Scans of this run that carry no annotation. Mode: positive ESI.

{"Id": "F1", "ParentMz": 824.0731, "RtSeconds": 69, "MZ": [200.238,201.242,203.053,204.055,205.070,365.110,449.163,644.011,645.007], "intensity": [22,7,100,8,9,3,3,44,7]}

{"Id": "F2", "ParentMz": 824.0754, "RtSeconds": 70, "MZ": [200.237,203.053,204.056,205.067,644.012,645.019], "intensity": [16,100,4,8,41,3]}

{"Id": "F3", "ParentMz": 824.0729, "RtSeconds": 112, "MZ": [200.239,203.053,204.056,205.065,644.011,645.005], "intensity": [24,100,5,6,33,11]}

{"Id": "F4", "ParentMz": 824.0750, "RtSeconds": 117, "MZ": [200.238,201.247,203.053,204.056,205.064,644.010,645.015], "intensity": [25,3,100,7,9,39,6]}

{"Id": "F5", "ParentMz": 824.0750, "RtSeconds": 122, "MZ": [200.237,201.247,203.053,204.052,205.066,644.009,645.027,646.021], "intensity": [43,4,100,7,4,47,6,4]}

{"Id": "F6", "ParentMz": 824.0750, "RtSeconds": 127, "MZ": [200.237,201.245,203.053,204.059,205.066,644.009,645.009], "intensity": [33,10,100,5,8,41,4]}

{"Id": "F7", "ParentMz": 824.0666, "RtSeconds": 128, "MZ": [200.237,203.053,204.053,205.067,644.012,645.012], "intensity": [30,100,6,6,48,6]}

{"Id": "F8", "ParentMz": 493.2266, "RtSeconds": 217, "MZ": [305.084,365.106,493.225], "intensity": [3,5,100]}

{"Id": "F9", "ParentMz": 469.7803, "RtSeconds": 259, "MZ": [89.062,102.067,133.085,177.109,221.139], "intensity": [55,23,100,51,31]}

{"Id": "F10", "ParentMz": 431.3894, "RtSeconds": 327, "MZ": [133.066,137.093,165.092,166.095], "intensity": [57,5,100,11]}

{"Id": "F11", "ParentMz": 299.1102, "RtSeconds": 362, "MZ": [105.071,107.086,123.081,133.066,134.070,211.057,225.075,299.109], "intensity": [13,3,4,100,12,4,3,51]}

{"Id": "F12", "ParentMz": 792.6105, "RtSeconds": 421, "MZ": [114.094,158.118,261.182,307.265,364.243,365.247,366.251,605.555,606.560,792.608], "intensity": [3,4,23,4,100,31,4,4,2,7]}

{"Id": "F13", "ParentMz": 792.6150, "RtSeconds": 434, "MZ": [89.061,114.089,158.118,261.181,307.264,364.172,364.243,365.247,366.248,370.234,605.551,792.608], "intensity": [3,5,3,13,4,3,100,12,5,5,4,6]}

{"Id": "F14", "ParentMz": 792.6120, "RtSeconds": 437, "MZ": [114.091,158.119,261.179,262.186,307.262,364.245,365.247,366.247,370.230,605.551,792.610], "intensity": [4,5,18,4,5,100,23,5,4,3,7]}

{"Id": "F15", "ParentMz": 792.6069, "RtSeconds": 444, "MZ": [114.089,158.118,261.180,307.263,364.245,365.249,366.252,370.229,605.540,792.610], "intensity": [3,2,13,5,100,20,4,2,3,6]}

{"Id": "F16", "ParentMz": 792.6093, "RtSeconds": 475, "MZ": [114.092,158.118,184.073,261.180,262.180,263.236,307.261,364.244,365.249,366.253,605.550,792.611], "intensity": [4,4,2,17,2,2,5,100,17,3,3,5]}

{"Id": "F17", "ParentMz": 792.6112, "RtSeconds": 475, "MZ": [114.093,133.085,148.102,158.119,184.073,261.181,262.182,307.263,364.244,365.248,366.254,370.234,605.553,606.557,792.606], "intensity": [2,2,2,4,3,19,3,3,100,21,3,3,4,3,5]}

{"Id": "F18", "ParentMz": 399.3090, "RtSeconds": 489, "MZ": [114.093,158.116,159.119,165.092,183.125,184.071,261.185,311.295,364.243,365.245,399.309], "intensity": [3,4,2,16,2,5,2,2,5,2,100]}

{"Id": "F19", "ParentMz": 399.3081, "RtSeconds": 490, "MZ": [100.076,114.092,132.099,133.972,148.096,158.115,165.090,166.096,175.016,184.073,231.079,261.181,264.268,364.247,399.308], "intensity": [2,4,3,2,4,2,18,4,4,4,2,5,3,4,100]}

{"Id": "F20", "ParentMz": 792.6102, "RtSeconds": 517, "MZ": [114.092,133.085,184.073,261.181,263.235,307.264,364.244,365.248,366.255,605.547,606.556,792.610], "intensity": [4,2,6,15,2,9,100,22,3,8,4,4]}

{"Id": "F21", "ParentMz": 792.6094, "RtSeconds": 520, "MZ": [114.094,158.117,184.074,261.179,307.265,308.265,364.244,365.247,366.253,605.554,606.550,792.611], "intensity": [3,3,6,14,9,3,100,16,3,10,4,5]}

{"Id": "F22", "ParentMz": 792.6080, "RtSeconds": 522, "MZ": [114.093,133.087,158.118,184.075,261.181,262.184,263.242,307.264,308.269,364.245,365.247,366.254,605.552,606.542,792.609], "intensity": [2,2,4,5,14,3,2,10,3,100,20,3,8,2,6]}

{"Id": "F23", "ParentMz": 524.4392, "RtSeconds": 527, "MZ": [165.092,166.097,191.139,192.141,205.122], "intensity": [100,13,64,5,6]}

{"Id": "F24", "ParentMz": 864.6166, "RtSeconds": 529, "MZ": [89.061,121.100,133.086,163.147,165.091,166.088,177.115,245.226,263.236,307.263,308.268,309.277,600.510,601.507,707.401,729.408,833.474,834.470,861.020,861.550,861.927,864.621], "intensity": [8,5,25,5,20,5,7,8,16,100,19,8,5,9,5,7,12,6,7,7,10,13]}

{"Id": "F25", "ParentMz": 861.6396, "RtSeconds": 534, "MZ": [89.060,109.103,133.086,144.078,165.090,177.112,245.226,263.236,307.263,308.266,309.276,337.274,430.441,431.448,436.452,599.505,600.507,601.512,657.373,833.471,858.808,859.815], "intensity": [9,6,30,7,33,15,10,26,100,26,7,6,29,9,8,77,41,11,5,11,6,7]}

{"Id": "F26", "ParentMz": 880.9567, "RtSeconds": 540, "MZ": [89.060,109.102,133.086,177.113,195.122,239.149,245.228,263.236,283.019,307.263,308.266,309.277,599.507,600.505,613.342,621.486,729.412,729.914,751.419,877.122,877.502,877.617], "intensity": [7,7,22,13,6,5,10,17,45,100,19,5,9,11,7,5,8,6,8,7,6,7]}

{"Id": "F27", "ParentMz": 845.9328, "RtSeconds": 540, "MZ": [89.061,133.087,149.134,165.091,166.095,177.112,184.073,245.226,263.237,307.264,308.265,414.410,416.426,417.432,661.617,662.615,816.502,816.996,838.504,842.098,842.604,843.775], "intensity": [11,24,8,43,6,15,23,14,15,100,29,10,54,15,17,9,8,6,7,12,18,7]}

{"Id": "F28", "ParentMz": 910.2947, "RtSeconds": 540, "MZ": [89.062,95.088,111.118,121.101,133.086,161.132,166.091,177.113,195.123,239.148,245.225,263.236,264.241,283.177,307.263,308.266,309.278,729.403,773.441,773.934,907.286,907.621], "intensity": [8,7,5,5,30,6,5,11,8,6,19,19,9,7,100,26,9,7,6,8,6,5]}

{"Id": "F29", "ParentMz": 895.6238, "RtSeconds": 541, "MZ": [89.060,111.117,123.116,133.087,165.089,166.092,177.112,195.121,245.226,263.239,307.263,308.266,309.269,525.285,613.329,654.616,685.380,751.420,751.922,773.935,821.616,837.673], "intensity": [14,4,4,26,4,6,15,8,15,17,100,24,5,5,5,4,6,8,7,6,4,7]}

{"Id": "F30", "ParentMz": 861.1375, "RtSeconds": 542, "MZ": [89.061,95.087,133.086,165.092,166.092,177.111,184.072,195.125,245.227,263.237,307.263,308.265,430.440,431.444,436.454,599.504,600.509,601.501,675.623,833.474,834.474,858.814], "intensity": [11,5,24,30,6,10,6,6,12,17,100,23,28,8,8,86,33,5,6,12,5,7]}

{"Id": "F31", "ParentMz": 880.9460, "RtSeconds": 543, "MZ": [133.086,144.077,165.091,177.112,245.223,263.237,264.240,283.017,307.263,308.268,309.278,569.316,599.501,600.507,657.365,729.409,751.416,877.125,877.494,877.618,878.647,879.145], "intensity": [22,4,6,15,11,22,5,34,100,20,7,6,8,9,5,7,4,8,7,6,5,4]}

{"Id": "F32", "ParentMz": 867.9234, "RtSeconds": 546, "MZ": [89.062,95.087,133.086,161.134,165.091,177.112,245.224,263.236,307.262,308.267,309.276,436.450,707.389,729.407,729.905,860.520,861.022,864.115,864.612,865.124,865.632,867.917], "intensity": [16,5,21,5,24,15,12,15,100,20,6,14,8,7,6,5,9,34,30,14,8,33]}

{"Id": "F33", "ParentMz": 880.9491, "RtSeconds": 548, "MZ": [89.062,133.086,137.134,144.077,165.091,177.113,245.227,263.237,283.019,307.263,308.265,309.277,569.314,599.513,600.502,641.352,729.406,729.912,751.407,877.594,878.637,879.142], "intensity": [10,23,5,6,5,12,10,16,20,100,19,9,5,6,6,5,10,5,5,6,5,6]}

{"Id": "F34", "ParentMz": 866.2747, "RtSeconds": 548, "MZ": [89.061,133.087,165.091,166.093,177.112,195.122,245.226,263.238,307.263,308.266,309.275,417.406,436.456,581.356,641.357,707.394,729.406,729.904,861.020,863.615,864.116,864.615], "intensity": [8,34,20,6,9,7,14,13,100,23,8,6,15,6,6,9,7,6,6,67,76,39]}

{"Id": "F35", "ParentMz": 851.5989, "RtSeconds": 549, "MZ": [81.072,89.060,95.086,121.101,133.086,165.091,166.094,177.113,184.072,221.140,245.226,263.237,283.173,307.263,308.267,309.279,426.402,569.320,685.383,685.888,789.450,833.472], "intensity": [4,6,4,4,23,12,4,14,7,5,7,17,6,100,18,5,4,7,4,4,6,4]}

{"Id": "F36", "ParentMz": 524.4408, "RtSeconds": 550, "MZ": [88.078,165.091,166.093,184.073,191.139,192.143,205.124,522.606], "intensity": [5,100,8,3,86,13,4,5]}

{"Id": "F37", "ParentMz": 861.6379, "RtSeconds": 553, "MZ": [89.061,95.087,123.118,133.086,165.091,166.091,177.113,221.137,245.226,263.237,307.264,308.268,309.278,430.441,431.447,436.453,599.503,600.507,833.474,834.480,858.807,859.807], "intensity": [9,5,4,21,28,6,10,4,10,16,100,23,7,26,6,6,35,14,15,7,9,5]}

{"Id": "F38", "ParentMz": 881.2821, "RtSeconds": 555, "MZ": [89.061,95.087,133.086,147.118,165.091,166.091,177.112,195.124,239.148,245.226,263.238,283.018,307.263,308.267,309.271,729.405,751.919,821.608,877.498,877.624,878.647,879.650], "intensity": [7,5,22,4,8,6,12,6,4,10,13,15,100,25,5,7,5,5,7,5,9,4]}

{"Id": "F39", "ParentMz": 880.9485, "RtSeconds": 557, "MZ": [89.061,123.118,133.087,165.092,166.090,177.113,195.124,239.148,245.228,263.236,264.240,283.020,307.262,308.267,309.279,685.376,729.406,877.116,877.496,877.623,878.644,879.144], "intensity": [8,5,22,6,6,12,5,4,9,16,5,12,100,23,6,4,6,4,6,9,7,6]}

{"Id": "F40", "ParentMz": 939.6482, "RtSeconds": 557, "MZ": [89.061,133.087,163.147,165.092,177.112,195.123,239.146,245.227,263.237,305.979,306.980,307.263,308.266,309.273,525.285,569.314,613.342,795.955,817.472,936.294,936.633,937.617], "intensity": [9,28,4,4,8,6,5,9,16,15,4,100,23,4,5,4,4,4,4,4,7,6]}

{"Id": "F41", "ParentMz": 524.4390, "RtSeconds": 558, "MZ": [88.075,137.098,148.099,165.092,166.095,173.131,191.139,192.141,205.122,429.375,522.591], "intensity": [3,3,4,100,13,3,84,5,3,3,5]}

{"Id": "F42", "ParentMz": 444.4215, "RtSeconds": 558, "MZ": [163.098,164.105,165.091,179.100,429.398,430.400,441.341,442.406,444.419], "intensity": [37,22,8,4,100,26,6,17,55]}

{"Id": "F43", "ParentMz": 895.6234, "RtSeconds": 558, "MZ": [89.061,95.086,109.103,123.118,133.086,144.078,161.132,165.090,177.113,195.123,239.149,245.226,263.238,307.264,308.268,309.274,525.290,613.335,751.415,751.918,773.435,821.611], "intensity": [9,4,5,4,26,4,4,5,13,7,5,14,17,100,21,5,4,4,5,4,4,4]}

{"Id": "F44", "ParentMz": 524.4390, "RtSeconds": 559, "MZ": [88.077,109.102,137.098,148.097,149.096,165.091,166.093,191.139,192.141,205.116,522.590], "intensity": [5,4,3,4,3,100,10,85,8,5,4]}

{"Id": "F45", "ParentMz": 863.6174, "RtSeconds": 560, "MZ": [89.061,109.102,133.087,165.092,166.092,177.112,245.227,263.237,307.263,308.267,309.278,431.443,436.451,600.508,707.395,833.471,834.469,860.527,861.022,861.581,861.917,863.612], "intensity": [7,5,20,21,9,10,7,17,100,24,5,5,10,7,5,16,6,5,6,7,8,35]}

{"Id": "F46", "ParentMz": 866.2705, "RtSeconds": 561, "MZ": [89.062,133.087,165.091,177.113,195.123,239.146,245.226,263.238,307.263,308.267,309.274,436.453,437.458,569.315,581.355,707.396,860.530,861.027,862.590,863.614,864.116,864.619], "intensity": [8,24,27,12,5,7,10,13,100,27,7,17,5,5,6,7,6,6,7,72,68,43]}

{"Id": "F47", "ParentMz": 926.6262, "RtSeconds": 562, "MZ": [89.060,133.086,163.150,165.091,177.113,195.122,239.150,245.225,263.238,264.238,307.263,308.267,309.273,502.427,569.320,795.948,821.613,882.536,922.661,923.179,923.675,926.622], "intensity": [9,30,4,5,14,7,6,10,17,4,100,21,8,6,4,5,4,4,4,8,9,36]}

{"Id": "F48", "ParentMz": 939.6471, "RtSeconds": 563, "MZ": [89.060,133.087,165.091,177.114,195.124,239.149,245.226,263.236,264.240,283.175,305.980,307.263,308.266,309.275,516.442,569.308,729.403,817.458,817.954,936.637,936.967,937.619], "intensity": [7,20,4,8,6,3,9,17,4,4,7,100,22,5,3,3,3,4,3,4,6,4]}

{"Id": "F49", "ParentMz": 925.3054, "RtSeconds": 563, "MZ": [89.060,133.086,177.113,188.104,195.124,239.150,245.225,263.238,307.263,308.267,309.278,569.318,613.337,707.394,729.908,795.449,921.631,922.008,922.673,923.170,923.670,923.738], "intensity": [10,22,14,4,9,4,12,16,100,21,6,4,3,4,4,4,4,7,8,11,6,4]}

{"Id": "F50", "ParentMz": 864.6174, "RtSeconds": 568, "MZ": [89.061,95.087,133.086,165.091,166.092,177.112,245.225,263.237,307.263,308.266,309.274,436.452,581.358,729.410,833.471,834.476,860.520,861.583,861.918,862.257,862.590,864.617], "intensity": [7,5,16,19,5,10,9,15,100,23,8,10,6,5,18,9,5,6,7,7,7,22]}

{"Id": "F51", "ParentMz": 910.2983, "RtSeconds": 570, "MZ": [89.061,95.087,133.086,149.133,166.090,177.113,179.143,195.122,239.148,245.227,263.238,264.243,307.263,308.266,309.275,569.316,613.344,707.402,773.435,773.932,795.449,906.950], "intensity": [9,4,21,4,4,12,4,8,6,12,16,5,100,26,9,6,4,5,6,4,4,5]}

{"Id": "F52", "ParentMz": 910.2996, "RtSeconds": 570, "MZ": [89.061,109.103,133.086,166.092,177.112,195.124,221.138,239.149,245.226,263.237,307.263,308.267,309.275,525.292,569.314,613.343,685.380,707.395,773.435,773.933,821.611,907.628], "intensity": [9,4,25,5,14,8,4,5,13,18,100,24,6,5,6,4,4,5,6,5,5,5]}

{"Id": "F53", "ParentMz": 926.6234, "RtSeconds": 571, "MZ": [89.061,133.086,144.077,165.093,177.113,195.123,239.147,245.226,263.238,307.263,308.267,309.277,441.373,502.428,569.318,795.434,795.948,922.672,923.166,923.673,924.179,926.623], "intensity": [8,24,5,6,11,6,5,12,16,100,24,5,5,6,4,4,4,5,10,7,5,35]}

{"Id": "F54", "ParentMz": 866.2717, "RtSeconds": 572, "MZ": [89.062,133.086,135.116,165.092,166.092,177.112,195.124,245.226,263.236,307.263,308.267,309.276,417.410,436.453,437.454,581.360,707.894,721.484,862.583,863.613,864.117,864.617], "intensity": [10,26,4,25,8,12,4,12,15,100,24,7,5,17,4,7,5,5,6,65,68,36]}

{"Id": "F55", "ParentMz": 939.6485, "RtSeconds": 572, "MZ": [89.061,123.116,133.087,177.111,195.123,239.150,245.226,263.237,305.979,307.263,308.266,309.275,351.291,516.440,525.287,569.308,613.346,751.419,817.454,935.960,936.300,936.643], "intensity": [8,3,23,8,7,5,11,14,5,100,21,7,3,3,4,5,4,4,4,3,4,5]}

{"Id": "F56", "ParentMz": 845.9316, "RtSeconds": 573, "MZ": [89.061,95.088,133.085,165.092,166.093,177.111,184.074,239.149,245.227,263.237,307.263,308.267,309.272,399.398,414.410,416.425,417.429,816.498,842.102,842.604,842.775,843.107], "intensity": [8,7,24,38,5,10,10,5,10,12,100,25,7,5,6,44,10,5,17,19,5,7]}

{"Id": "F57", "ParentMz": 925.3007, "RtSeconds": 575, "MZ": [89.061,95.086,133.086,166.089,177.112,195.123,221.138,239.150,245.225,263.236,264.240,283.176,307.263,308.266,309.276,569.314,795.441,821.610,922.009,922.671,923.167,923.673], "intensity": [9,4,29,4,15,9,4,5,11,17,5,4,100,22,6,5,6,4,6,12,13,6]}

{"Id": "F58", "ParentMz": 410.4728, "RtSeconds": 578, "MZ": [124.999,165.093,184.073,185.079,186.217,264.224,264.269,265.269,368.392,410.471], "intensity": [3,2,30,2,2,2,21,5,2,100]}

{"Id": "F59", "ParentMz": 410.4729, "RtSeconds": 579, "MZ": [85.104,125.000,184.074,185.076,264.270,265.273,410.472], "intensity": [1,5,24,1,15,4,100]}

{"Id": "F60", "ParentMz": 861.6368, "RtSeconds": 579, "MZ": [89.061,109.101,133.086,144.077,165.092,166.092,177.112,195.122,239.148,245.227,263.237,307.263,308.267,309.278,430.442,431.442,436.452,581.358,833.472,834.476,858.805,859.804], "intensity": [9,5,22,4,25,6,9,4,5,10,14,100,24,5,22,7,7,5,12,7,8,5]}

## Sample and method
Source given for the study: food metagenome
Acquired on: maXis
Study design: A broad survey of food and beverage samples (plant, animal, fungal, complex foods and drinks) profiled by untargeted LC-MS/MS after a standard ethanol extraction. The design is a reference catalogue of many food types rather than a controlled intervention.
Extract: ethanol-water (9:1)
Material: beverage
Food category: beverage_nonalcoholic
Method: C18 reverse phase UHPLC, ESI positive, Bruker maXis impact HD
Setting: liquid
Project: GFOP - Food - Beverage - Data set 1
